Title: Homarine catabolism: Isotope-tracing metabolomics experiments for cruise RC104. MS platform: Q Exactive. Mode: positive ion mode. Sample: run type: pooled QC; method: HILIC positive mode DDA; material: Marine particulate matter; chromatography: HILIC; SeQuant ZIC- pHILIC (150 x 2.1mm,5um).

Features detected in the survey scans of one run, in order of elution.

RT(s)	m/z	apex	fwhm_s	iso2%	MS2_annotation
1002	89.1077	6.5e4	100	-
1002	133.0971	6.1e4	33	-	C5H13N2O2+
1012	143.0106	7.3e4	573	-
1014	180.0442	5.1e5	227	-
1025	95.0495	6.6e4	10	-
1029	62.0607	8.8e4	287	-
1040	84.0642	1.0e5	200	-
1043	95.0495	5.5e4	5	-
1047	166.0459	7.2e5	26	-
1050	165.0638	5.4e4	21	-
1070	95.0495	6.5e4	14	-
1081	95.0495	8.4e4	10	-
1083	84.0118	5.7e4	212	-
1093	166.0459	7.6e5	46	-
1095	165.0639	5.6e4	28	-
1099	95.0495	7.5e4	18	-
1117	95.0495	8.9e4	18	-
1125	165.0638	5.7e4	12	-
1131	95.0495	9.8e4	7	-
1136	166.0460	7.8e5	87	-
1144	95.0495	9.9e4	15	-
1155	165.0638	5.8e4	44	-
1164	339.2637	8.9e4	477	-
1165	95.0495	9.6e4	15	-
1172	175.1188	2.4e5	44	-	Arginine, C6H14N4O2 [M+H]+
1178	95.0495	9.1e4	8	-
1190	95.0495	1.1e5	17	-
1190	217.0884	5.6e4	7	-
1211	84.0118	6.0e4	43	-
1224	237.9870	6.8e4	497	-
1225	165.0638	5.6e4	35	-
1243	95.0495	1.6e5	81	-
1260	165.0638	5.7e4	29	-
1264	182.0322	1.0e5	6	-
1267	122.0064	1.9e5	321	-
1270	84.0118	5.4e4	18	-
1308	95.0495	1.9e5	33	-
1332	149.0232	6.8e4	723	-
1343	228.0685	6.9e4	317	-	C10H14NO3S+
1372	119.0397	6.8e4	33	-
